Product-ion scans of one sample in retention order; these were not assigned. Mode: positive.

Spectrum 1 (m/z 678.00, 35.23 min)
313.2734 100
175.1329 50
239.2369 29
233.1745 25
157.1224 23
227.2005 23
171.1380 19
314.2768 16
309.2775 9
257.2471 7
291.2155 6
447.2944 6
149.0234 5
176.1363 5
563.3759 5
621.4189 4
159.1377 4
484.1733 4
240.2407 4
234.1782 4
309.2269 4
505.3311 4
367.2677 4
251.1859 4
215.1647 3
299.0605 3
173.1177 3
389.2496 3
425.3107 2
331.2844 2
221.2263 2
227.2211 1
622.4139 1
233.1528 1
349.2595 1
307.2632 1

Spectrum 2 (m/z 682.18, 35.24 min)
353.2660 100
175.1331 23
354.2680 13
233.1746 11
157.1223 10
359.0279 7
227.2002 6
149.0231 6
299.0603 6
171.1380 6
314.2765 6
401.2663 5
313.2724 5
291.2167 4
457.2646 4
239.0947 3
159.1379 2
495.2666 2
225.0427 2
362.1399 2
389.1612 2
239.2367 2
403.2802 2
202.0924 2
228.2034 2
167.0551 2
309.2261 2
195.0841 2
309.2781 2
355.0698 1
536.2810 1
628.2711 1
638.9215 1
264.0639 1
203.0917 1
176.1361 1

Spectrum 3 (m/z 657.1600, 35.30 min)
227.2005 100
175.1330 97
233.1746 42
149.0235 42
157.1224 41
612.4554 29
195.0840 26
429.2325 21
299.0611 19
613.4605 16
358.1952 15
389.1600 15
228.2035 14
430.2221 14
505.3338 12
563.3779 11
176.1367 10
390.1671 9
447.2913 9
313.2731 9
553.3827 9
285.0083 8
462.1883 8
367.2681 8
283.2624 8
389.2503 8
621.4167 8
159.1380 8
307.2628 8
325.2708 7
431.2214 7
309.2273 6
353.2653 6
167.0337 6
284.2658 6
291.2157 6

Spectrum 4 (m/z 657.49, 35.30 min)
227.2006 100
175.1330 98
233.1747 47
157.1224 44
149.0234 43
612.4556 29
195.0839 25
299.0618 25
429.2329 22
228.2041 18
389.1602 17
430.2216 16
358.1948 13
307.2630 13
613.4605 13
176.1364 11
563.3746 11
390.1663 11
462.1872 10
621.4164 10
291.2162 10
447.2919 10
309.2265 10
159.1379 9
313.2744 9
251.1847 9
367.2697 8
173.1173 7
614.4650 7
425.3104 7
505.3333 7
355.0693 7
285.0094 7
353.2654 7
325.2716 6
431.2252 6

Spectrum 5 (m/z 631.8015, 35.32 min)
175.1330 100
353.2658 67
157.1224 43
233.1746 38
304.2611 21
149.0232 18
299.0620 18
313.2729 15
133.0857 14
282.2783 12
159.1379 11
355.0702 10
176.1362 9
302.2443 8
173.1176 6
227.2001 6
285.0095 6
251.1852 6
228.2041 6
357.0681 6
234.1779 6
356.0706 6
314.2767 4
309.2267 3
158.1263 3
265.2527 3
239.2370 3
223.0638 3
359.0280 3
307.2635 3
300.0633 3
301.0602 3
291.2156 2
287.0075 2
283.2836 2
425.3108 2

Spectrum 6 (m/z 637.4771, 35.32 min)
227.2007 100
171.1381 75
309.2786 39
175.1330 35
228.2040 21
522.4049 21
502.4252 19
233.1747 18
299.0618 17
157.1225 15
133.0861 14
525.1810 14
353.2664 14
581.2438 14
354.2694 12
199.1696 10
172.1415 10
239.1066 10
310.2824 9
313.2729 9
503.4285 8
393.0870 7
308.0927 7
307.2625 7
149.0233 6
337.0227 6
523.4112 6
169.0263 5
309.1513 5
309.2000 5
327.1607 5
305.2643 5
307.2244 4
285.0087 4
176.1363 4
594.4451 4

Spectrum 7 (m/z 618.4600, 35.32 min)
175.1331 100
157.1225 48
233.1746 42
149.0235 27
133.0861 27
299.0618 23
264.0655 17
239.1066 17
362.1389 16
563.3789 11
176.1364 10
159.1380 10
447.2939 9
309.2270 8
505.3372 8
307.2632 8
304.0961 8
420.1815 8
313.2737 7
291.2162 7
320.2569 7
367.2694 7
169.0262 7
227.2006 7
355.0693 7
305.1041 6
285.0095 6
177.1126 6
251.1843 6
174.0720 6
300.0612 6
363.1432 5
234.1778 5
173.1172 5
389.2499 5
165.0910 5

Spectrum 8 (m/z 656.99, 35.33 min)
227.2005 100
175.1330 74
233.1748 31
157.1224 29
612.4542 24
195.0839 22
429.2332 20
149.0234 18
228.2040 16
430.2169 16
299.0619 14
358.1955 13
389.1605 12
613.4593 11
462.1916 9
283.2625 8
159.1379 8
176.1366 8
291.2160 8
390.1626 7
284.2659 7
505.3365 7
621.4179 7
367.2682 6
307.2621 6
313.2729 6
553.3823 6
251.1848 6
285.0095 6
309.2270 5
173.1177 5
447.2916 5
614.4608 4
431.2258 4
353.2655 4
416.1465 4

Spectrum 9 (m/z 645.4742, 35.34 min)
175.1330 100
157.1224 49
233.1742 27
176.1357 6
159.1381 6
566.9477 6
251.1873 5

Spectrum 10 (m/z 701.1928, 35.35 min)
227.2005 100
457.2646 61
175.1330 41
299.0615 39
195.0840 23
233.1747 19
458.2679 19
228.2040 19
389.1605 19
313.2734 18
362.1390 16
264.0648 16
157.1223 15
285.0100 13
149.0236 12
307.2631 11
416.1490 11
304.0960 11
355.0690 10
261.2210 10
359.0274 9
329.1771 9
300.0623 8
301.0594 7
420.1794 7
231.1136 7
656.4786 6
369.2604 6
363.1433 6
559.4344 6
203.0932 6
402.2122 6
177.1124 6
310.1537 6
260.1356 6
305.1028 6

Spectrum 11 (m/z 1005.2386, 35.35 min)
175.1329 100
157.1224 57
430.2156 39
233.1750 36
462.1912 36
313.2739 29
195.0827 20
358.1959 11
159.1384 11
431.2224 10
168.0688 10
173.0600 10
389.1589 9
353.2650 8
176.1358 8
173.1327 7
463.1958 7
406.1240 7
661.3574 7
177.1639 7
327.1675 7
314.2755 7
381.0307 7
145.1008 6
167.0704 6
347.1866 5
329.1778 5
149.0234 5
309.2280 5
259.1684 5
374.1506 5
318.1821 5
251.1837 5
175.0748 5
361.1852 5
351.2006 5

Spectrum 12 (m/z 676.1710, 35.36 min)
313.2735 100
175.1329 57
239.2363 30
233.1750 30
157.1224 25
430.2196 9
257.2469 8
195.0835 8
149.0230 7
291.2161 5
358.1950 4
251.1865 4
299.0605 4
563.3723 4
309.2246 4
431.2201 4
313.3097 4
159.1385 4
447.2906 3
390.1649 3
176.1362 3
215.1647 3
389.2489 3
463.1938 3
601.7239 2
231.1583 2
158.1254 2
367.2708 2
425.3066 2
389.1602 2
221.2255 2
382.0660 2
234.1764 2
173.1173 2
360.3965 2
216.8269 2

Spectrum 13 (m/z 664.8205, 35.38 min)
175.1329 100
157.1222 56
359.0310 36
233.1751 32
176.1359 18
299.0616 9
159.1379 7
285.0054 5
253.0029 4

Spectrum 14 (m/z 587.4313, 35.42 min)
256.2634 100
175.1329 90
167.0927 71
439.3936 42
157.1223 34
411.3617 30
227.2003 27
179.0637 26
133.0858 26
257.2668 25
420.2006 21
307.2626 20
233.1747 18
299.0613 17
440.3974 16
228.2043 16
585.4771 15
264.1447 14
362.1395 13
304.2602 13
125.0003 6
313.2732 6
421.1948 6
412.3669 5
264.0651 5
159.1377 5
176.1363 5
309.2271 5
282.2776 5
149.0234 5
300.0621 5
168.0960 4
135.1168 4
169.0260 4
158.1264 4
174.0718 4

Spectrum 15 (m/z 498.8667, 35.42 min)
175.1331 100
227.2005 66
313.2740 53
184.0733 41
157.1225 35
233.1747 30
496.3742 28
184.9507 17
381.7987 17
169.0261 14
496.8334 12
176.1366 8
159.1382 7
228.2029 7
314.2766 7
363.7897 6
481.4236 6
310.1604 6
239.2366 6
151.0159 6
149.0235 5
353.2675 5
440.7211 5
182.9501 5
481.8178 5
426.8330 5
183.9519 5
411.3642 4
362.1359 4
186.9464 4
425.8270 4
482.8189 4
309.2251 4
482.4086 4
480.4172 4
283.2627 4

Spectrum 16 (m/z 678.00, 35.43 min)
313.2733 100
227.2003 38
239.2367 35
171.1378 25
175.1328 25
314.2773 20
309.2787 12
233.1740 10
157.1224 9
257.2468 7
240.2397 5
299.0609 5
484.1697 4
199.1693 4
221.2269 2
228.2028 2
430.2167 2
285.0115 2
149.0236 2
626.5759 2
159.1378 2
165.1638 1
352.9813 1
559.4246 1
176.1373 1
567.8929 1
291.2163 1
173.1178 1
265.2179 1

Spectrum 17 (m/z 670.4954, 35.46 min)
175.1328 100
233.1745 50
157.1223 42
227.2003 38
283.2627 19
291.2161 11
176.1362 11
159.1380 10
234.1773 7
299.0612 6
251.1854 6
149.0236 6
309.2275 6
355.0688 6
367.2692 5
173.1177 5
199.1689 4
359.0278 4
158.1258 4
193.1431 4
285.0094 4
447.2920 4
171.1381 4
349.2567 4
284.2660 3
362.1366 3
425.3099 3
264.0652 3
563.3717 3
505.3310 3
215.1641 2
621.4177 2
360.0278 2
429.2310 2
389.2497 2
304.0960 2

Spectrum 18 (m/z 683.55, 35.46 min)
353.2658 100
175.1329 85
157.1224 39
354.2689 32
233.1740 19
359.0277 7
299.0610 6
176.1366 5
173.1166 5
159.1381 5
225.0411 4
647.9946 4
355.0689 4
596.8993 4
149.0233 3
251.1820 3
468.8746 3
327.1883 3
150.0262 2
160.8416 2

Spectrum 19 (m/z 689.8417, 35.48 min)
175.1329 100
157.1222 39
233.1748 35
176.1362 10
159.1378 9
291.2155 8
309.2267 6
234.1779 4
251.1862 4
425.3063 3
367.2675 3
158.1261 3
299.0597 3
215.1647 2
173.1172 2
193.1445 2
149.0229 2
155.1060 2
447.3523 2
313.2738 2
231.1598 2
157.0505 1
349.2556 1

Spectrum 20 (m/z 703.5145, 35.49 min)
175.1329 100
227.2004 47
299.0613 44
233.1745 41
457.2641 41
157.1225 40
313.2733 40
362.1389 31
416.1469 31
264.0650 27
363.9396 26
355.0704 18
429.2332 18
169.0262 18
173.0719 18
304.0967 17
458.2673 16
363.1439 16
305.1039 16
285.0097 15
420.1826 15
195.0840 14
359.0276 14
307.2638 13
231.1138 13
202.0926 12
621.4155 12
149.0234 12
701.4795 12
300.0613 11
239.2373 10
177.1122 10
176.1371 10
421.1841 10
595.3155 10
511.2184 10

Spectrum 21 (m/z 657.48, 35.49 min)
227.2005 100
175.1330 46
157.1224 20
233.1745 20
299.0616 18
195.0841 17
228.2040 16
429.2334 14
612.4543 14
149.0234 10
613.4590 8
389.1598 8
430.2272 8
159.1380 7
358.1956 7
313.2724 6
176.1364 5
353.2670 5
285.0087 5
553.3832 3
307.2626 3
367.2689 3
416.1464 3
390.1653 3
199.1693 3
300.0616 3
462.1869 3
453.7298 3
309.2246 2
291.2164 2
251.1863 2
234.1770 2
505.3359 2
283.2642 2
582.2469 2
193.0687 2

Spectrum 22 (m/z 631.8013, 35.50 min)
175.1330 100
353.2661 63
157.1224 45
233.1745 39
133.0860 18
299.0617 16
304.2605 14
227.2004 13
313.2733 12
149.0232 11
176.1363 10
159.1381 9
228.2036 8
355.0711 8
282.2781 8
302.2449 8
251.1846 7
291.2142 7
309.2262 6
442.7377 6
367.2688 6
285.0095 6
173.1171 5
215.1641 5
307.2624 5
234.1771 4
359.0283 4
356.0699 4
137.1070 4
158.1259 4
300.0615 4
301.0605 4
336.8029 3
239.2354 3
169.0267 3
135.1166 3

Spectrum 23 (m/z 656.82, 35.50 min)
227.2005 100
175.1329 61
233.1747 29
157.1225 27
612.4574 19
228.2043 17
195.0836 17
149.0235 17
429.2330 16
299.0616 13
283.2634 11
430.2241 10
358.1961 8
613.4588 8
389.1588 8
284.2663 7
390.1659 7
159.1380 7
462.1883 6
313.2741 6
285.0092 6
291.2159 6
234.1781 6
581.2418 5
367.2679 5
176.1368 5
300.0613 5
553.3848 5
251.1853 4
309.2273 4
307.2627 4
171.1384 4
325.2704 4
173.1175 2
353.2652 2
621.4223 2

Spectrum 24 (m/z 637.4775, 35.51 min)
227.2005 100
171.1380 81
175.1330 57
522.4058 43
309.2787 40
133.0861 29
233.1749 29
157.1223 26
228.2043 26
299.0614 23
502.4254 21
581.2435 19
523.4088 18
525.1823 17
310.2815 15
353.2663 15
313.2733 14
172.1413 13
503.4276 11
149.0236 10
354.2685 10
169.0262 10
199.1690 9
177.1124 9
308.0925 9
184.0733 8
239.1071 8
357.2020 8
393.0869 8
337.0228 7
300.0621 7
309.1513 7
307.2627 6
327.1595 6
291.2163 6
285.0097 6

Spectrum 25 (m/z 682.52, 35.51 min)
353.2659 100
175.1329 73
157.1223 33
233.1742 24
354.2693 15
359.0270 9
149.0232 8
299.0605 5
159.1375 4
251.1846 3
173.1174 3
227.1994 3
367.2690 3
313.2737 3
285.0101 3
291.2148 3
171.1379 3
239.0950 3
225.0424 3
176.1365 3
309.2285 2
355.0708 2
645.5276 2
158.1262 2
351.8058 2
300.0617 2
149.0449 2
166.0514 1
173.0726 1

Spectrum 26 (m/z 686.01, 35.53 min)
175.1328 100
157.1219 49
353.2654 47
233.1741 26
359.0291 18
354.2683 18
176.1359 13
457.2628 7
355.0668 7
299.0619 6
159.1378 6
357.2020 6
285.0095 6
360.0271 5
173.1170 5
367.2676 5
622.7421 4
278.3116 4
313.2723 4
527.3680 4
257.1242 4
181.7870 3
216.8111 3
149.0232 3
251.1858 3
230.8867 3

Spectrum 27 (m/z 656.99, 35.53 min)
227.2004 100
175.1329 51
149.0234 36
157.1223 26
233.1746 25
612.4564 23
299.0621 22
228.2038 19
195.0838 18
429.2332 16
613.4587 13
283.2623 13
389.1608 12
285.0084 11
284.2659 11
355.0695 10
430.2235 9
358.1947 9
359.0269 8
313.2738 8
553.3823 8
307.2625 7
462.1862 6
505.3329 6
621.4199 6
563.3734 6
614.4624 6
300.0609 5
159.1379 5
325.2702 5
176.1361 5
353.2647 5
199.1690 5
291.2165 5
390.1650 4
431.2263 4

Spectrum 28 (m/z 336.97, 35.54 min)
149.0234 100
254.8883 19
236.8777 14
150.0267 12
295.9270 5
71.0863 5
253.8804 4
240.9092 2
95.0861 2
226.8930 2
252.8931 2
222.8982 2
208.8832 2
83.0862 1
218.8671 1
255.8901 1
81.0705 1
87.0447 1
151.0283 1
97.1017 1
89.0603 1
85.1019 1
234.8822 1
109.1015 1
237.8784 1
171.1382 1

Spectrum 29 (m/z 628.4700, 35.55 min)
227.2004 100
283.2623 100
355.0697 91
285.0095 75
299.0611 57
282.2785 39
359.0289 39
175.1329 37
356.0703 35
223.0638 34
313.2737 30
284.2662 27
133.0860 26
157.1222 26
225.0425 22
286.0092 20
357.0653 17
360.0280 15
300.0613 15
228.2035 12
247.2410 7
233.1743 7
268.9775 7
167.0545 7
265.2517 7
287.0081 6
301.0601 6
307.2625 6
361.0250 6
149.0235 6
531.2538 5
239.2366 4
442.7353 4
169.0259 4
149.0452 4
151.0154 4

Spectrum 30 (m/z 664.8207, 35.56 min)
175.1328 100
359.0272 51
157.1224 42
233.1740 28
299.0605 14
642.7083 8
176.1362 8
285.0073 7
346.2225 6
416.4511 6
159.1380 5
153.8253 4

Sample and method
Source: Theonella swinhoei
Mass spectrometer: Q Exactive
Study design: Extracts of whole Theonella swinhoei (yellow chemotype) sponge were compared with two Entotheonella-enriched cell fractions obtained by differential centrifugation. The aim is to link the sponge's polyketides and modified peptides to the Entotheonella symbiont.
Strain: yellow chemotype
Material: whole sponge
Dataset: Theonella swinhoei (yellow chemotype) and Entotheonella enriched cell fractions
